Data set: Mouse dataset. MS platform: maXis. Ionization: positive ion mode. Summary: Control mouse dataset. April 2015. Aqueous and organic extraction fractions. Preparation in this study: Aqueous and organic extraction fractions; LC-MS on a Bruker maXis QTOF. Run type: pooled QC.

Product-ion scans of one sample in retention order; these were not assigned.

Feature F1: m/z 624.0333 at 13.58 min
622.028 100; 540.006 16; 558.017 6; 477.989 5; 455.988 4; 393.969 4; 331.953 3; 413.977 3; 475.993 3; 624.033 3; 541.008 2; 415.972 2

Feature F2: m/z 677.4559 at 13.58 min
677.456 100; 511.871 23; 190.901 23; 544.020 19; 460.297 19; 365.104 19; 634.403 19; 232.104 18; 362.799 17; 373.891 17; 661.187 17; 107.966 17; 366.235 17; 532.959 17; 569.385 17; 603.430 17; 424.772 16; 451.306 16; 516.832 16; 505.341 16; 233.177 16; 284.829 16

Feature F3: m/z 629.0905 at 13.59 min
629.087 100; 409.264 36; 434.263 33; 233.169 31; 482.318 31; 438.787 31; 447.699 30; 328.203 29; 345.948 29; 154.967 28; 467.038 28; 540.845 27; 548.000 27; 552.987 27; 433.288 27; 268.820 26; 517.343 25; 554.868 25; 609.406 25; 306.965 25; 563.384 25; 186.115 24

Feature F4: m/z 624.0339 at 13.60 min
622.029 100; 540.004 13; 477.988 6; 558.013 4; 624.028 4; 455.984 3; 393.969 3; 475.991 3; 413.976 3; 415.972 2

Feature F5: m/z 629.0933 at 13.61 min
629.091 100; 350.714 15; 584.028 14; 342.209 14; 154.056 13; 346.859 13; 351.721 12; 587.139 12; 226.951 12; 268.827 12; 466.793 12; 526.363 12; 438.295 11; 447.286 11; 175.133 11; 315.146 11; 409.763 11; 496.299 11; 375.987 11; 410.259 11; 538.214 11; 244.913 11

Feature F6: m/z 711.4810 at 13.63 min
711.479 100; 637.394 17; 707.983 15; 352.229 14; 539.692 13; 670.925 13; 215.119 13; 625.690 13; 245.141 12; 214.128 12; 194.108 12; 132.099 12; 157.122 12; 232.981 12; 317.160 12; 390.964 12; 623.409 11; 432.266 11; 449.265 11; 508.298 11; 671.730 11; 280.999 11

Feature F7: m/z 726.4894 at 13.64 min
726.489 100; 190.900 18; 723.471 18; 723.905 16; 284.815 15; 724.746 14; 466.298 14; 577.706 14; 179.114 13; 381.740 13; 273.187 13; 702.877 13; 709.424 12; 117.087 12; 678.789 12; 547.888 12; 335.264 12; 150.058 12; 311.194 11; 710.437 11; 541.326 11; 364.261 11

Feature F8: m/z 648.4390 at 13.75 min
648.438 100; 371.237 20; 389.249 20; 447.293 16; 184.883 16; 438.266 14; 403.243 14; 584.404 13; 380.749 13; 404.286 13; 157.130 13; 524.949 13; 532.812 13; 583.879 12; 570.354 12; 525.378 12; 409.260 12; 535.857 12; 264.264 11; 475.320 11; 634.423 11; 496.858 11

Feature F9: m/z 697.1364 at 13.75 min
697.131 100; 560.514 14; 284.815 13; 652.740 13; 693.689 12; 175.136 11; 655.448 11; 452.792 11; 694.188 11; 245.150 10; 514.712 10; 695.000 10; 204.150 10; 525.250 10; 554.866 10; 561.500 10; 313.196 10; 563.398 9; 573.977 9; 573.386 9; 651.464 9; 363.782 9

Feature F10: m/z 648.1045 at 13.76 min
648.100 100; 184.885 27; 380.233 21; 331.215 20; 232.128 17; 322.216 17; 132.991 16; 467.314 16; 519.836 16; 330.764 16; 409.263 16; 306.822 16; 438.286 15; 350.230 14; 349.273 14; 630.489 14; 561.510 14; 545.153 13; 130.995 13; 287.077 13; 446.781 13; 505.331 13

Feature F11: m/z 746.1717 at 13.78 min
746.168 100; 743.815 16; 128.084 15; 313.280 15; 489.838 14; 744.011 14; 744.231 14; 526.354 14; 594.881 14; 468.795 14; 604.548 14; 699.451 14; 659.116 14; 184.072 13; 214.145 13; 663.108 13; 692.162 13; 511.822 13; 531.329 13; 708.497 13; 743.951 13; 138.037 12

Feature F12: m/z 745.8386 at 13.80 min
745.833 100; 743.965 22; 454.288 22; 456.301 15; 512.673 15; 603.542 14; 488.822 14; 359.229 13; 365.237 13; 744.239 13; 296.014 13; 417.758 12; 536.327 12; 409.263 12; 496.823 12; 435.279 12; 743.859 12; 115.110 12; 630.064 12; 704.212 12; 371.229 11; 554.899 11

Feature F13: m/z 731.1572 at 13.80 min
731.156 100; 184.073 39; 679.469 15; 261.165 15; 711.475 14; 620.901 13; 707.459 13; 560.509 12; 496.836 11; 409.779 11; 493.988 11; 190.899 11; 296.175 11; 375.243 11; 503.986 11; 578.889 11; 133.087 11; 600.700 11; 728.474 11; 453.775 10; 543.351 10; 678.105 10

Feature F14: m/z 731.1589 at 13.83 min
731.159 100; 184.073 48; 330.196 10; 517.778 9; 332.961 9; 653.467 8; 102.064 8; 312.140 8; 313.199 8; 695.111 8; 424.255 8; 439.788 8; 162.910 8; 683.120 8; 279.267 7; 395.016 7; 112.152 7; 467.335 7; 727.508 7; 160.034 7; 165.913 7; 230.152 7

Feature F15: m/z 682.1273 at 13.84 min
682.127 100; 388.246 19; 642.943 17; 409.772 15; 403.242 15; 606.882 15; 677.633 14; 371.231 14; 460.306 13; 660.399 13; 316.979 13; 322.684 13; 433.276 12; 284.812 12; 381.231 12; 621.417 12; 660.737 12; 266.106 12; 309.036 12; 313.188 11; 334.241 11; 424.271 11

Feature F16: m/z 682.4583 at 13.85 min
682.464 100; 549.357 21; 409.272 14; 525.857 14; 576.390 13; 638.656 13; 467.813 12; 175.130 12; 375.237 12; 477.300 12; 186.120 12; 184.076 11; 369.792 11; 388.187 11; 563.407 11; 246.845 11; 655.973 10; 336.877 10; 496.814 10; 547.381 10; 150.097 10; 273.181 10

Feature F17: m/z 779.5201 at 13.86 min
779.528 100; 777.499 38; 439.280 29; 738.500 28; 675.666 28; 706.469 28; 425.256 26; 259.168 26; 592.863 26; 755.263 26; 731.473 25; 775.242 25; 656.426 25; 498.652 24; 537.351 24; 346.800 23; 578.515 23; 756.560 23; 754.776 23; 611.913 22; 737.505 22; 772.999 22

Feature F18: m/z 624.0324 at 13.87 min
622.028 100; 540.005 15; 477.989 5; 558.019 5; 624.034 3; 393.970 3; 455.988 3; 475.995 3; 331.950 2; 413.975 2

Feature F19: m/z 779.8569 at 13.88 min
779.853 100; 184.072 18; 777.338 17; 729.985 16; 716.135 16; 555.855 14; 738.219 14; 596.955 14; 737.499 13; 387.086 13; 410.775 13; 423.264 13; 132.993 13; 733.953 13; 496.823 13; 291.216 13; 432.278 13; 518.335 13; 731.852 12; 504.335 12; 61.921 12; 549.833 12

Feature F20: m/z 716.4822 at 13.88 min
716.486 100; 380.252 17; 186.128 16; 700.826 16; 638.429 16; 671.178 15; 674.947 15; 539.651 14; 529.661 14; 282.807 14; 606.416 14; 190.894 13; 117.094 13; 143.064 13; 511.843 13; 408.251 13; 447.273 13; 627.659 13; 711.530 13; 282.265 12; 375.224 12; 467.804 12

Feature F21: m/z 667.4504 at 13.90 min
667.448 100; 622.038 35; 205.138 29; 661.387 20; 621.429 18; 329.206 18; 540.004 18; 664.394 18; 652.668 17; 108.088 17; 491.787 17; 279.154 17; 499.306 17; 622.414 16; 137.110 16; 665.185 16; 331.949 15; 491.311 15; 602.003 14; 518.339 14; 626.906 14; 378.395 13

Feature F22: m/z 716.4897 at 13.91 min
716.480 100; 709.474 14; 640.407 12; 293.179 12; 674.677 12; 674.932 12; 371.240 12; 467.313 11; 425.765 11; 416.287 10; 322.692 10; 700.209 10; 540.345 10; 174.938 10; 177.117 10; 184.008 10; 367.244 10; 461.314 10; 600.403 10; 395.748 9; 206.140 9; 256.114 9

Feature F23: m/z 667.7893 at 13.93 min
667.781 100; 622.027 16; 664.184 9; 665.354 8; 284.813 8; 447.267 7; 574.310 7; 662.134 6; 467.313 6; 410.243 6; 467.828 6; 496.324 6; 109.086 6; 137.105 6; 409.257 6; 438.781 6; 492.322 6; 134.997 6; 525.368 6; 557.325 6; 597.315 6; 117.091 6

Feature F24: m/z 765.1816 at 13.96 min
765.186 100; 763.527 17; 233.169 14; 663.487 14; 380.242 13; 247.825 12; 362.765 12; 476.288 11; 157.105 11; 525.341 11; 384.733 11; 467.314 11; 513.007 11; 526.350 11; 642.903 10; 342.754 10; 388.250 10; 486.813 10; 641.430 10; 716.471 10; 717.494 10; 147.113 10

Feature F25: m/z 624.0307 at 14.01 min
622.028 100; 540.006 14; 558.017 4; 477.989 4; 393.972 3; 475.989 3; 624.031 3; 413.976 3; 455.985 2

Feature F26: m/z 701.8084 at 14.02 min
701.810 100; 699.943 19; 184.071 12; 489.324 11; 369.815 9; 447.288 9; 161.124 8; 166.129 8; 682.107 8; 662.729 7; 682.460 7; 215.148 7; 538.367 7; 545.353 7; 495.794 7; 597.914 6; 663.938 6; 547.847 6; 605.410 6; 667.615 6; 697.001 6; 460.314 6

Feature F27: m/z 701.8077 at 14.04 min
701.811 100; 699.950 20; 184.076 14; 700.216 13; 313.201 9; 698.978 9; 175.126 8; 471.302 7; 699.657 7; 372.154 7; 108.086 7; 255.152 7; 431.274 7; 409.747 7; 621.455 7; 644.429 7; 107.970 7; 165.166 7; 456.267 7; 591.895 6; 612.415 6; 600.374 6

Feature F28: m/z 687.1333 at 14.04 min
687.126 100; 216.921 13; 359.222 12; 337.710 12; 607.902 12; 640.952 12; 418.772 11; 190.899 11; 664.185 11; 137.056 10; 166.129 9; 265.327 9; 641.632 9; 130.065 9; 302.822 9; 101.062 9; 360.219 9; 519.328 9; 317.862 9; 352.803 9; 234.195 9; 313.192 9

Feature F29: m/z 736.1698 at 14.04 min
736.164 100; 184.071 58; 157.102 20; 396.255 16; 679.443 16; 384.221 13; 733.490 13; 511.340 13; 192.128 13; 569.850 12; 720.809 12; 716.146 12; 493.325 11; 689.456 11; 117.089 11; 397.215 11; 707.163 11; 151.089 10; 118.090 10; 693.936 10; 158.971 10; 719.479 10

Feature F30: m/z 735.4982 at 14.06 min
735.494 100; 184.069 36; 233.163 17; 563.365 13; 716.482 13; 716.807 12; 733.220 12; 191.899 12; 301.090 12; 380.730 12; 544.326 12; 409.260 11; 682.793 11; 719.169 11; 733.986 11; 603.421 11; 701.759 11; 369.808 10; 380.237 10; 288.181 10; 328.766 10; 481.807 10
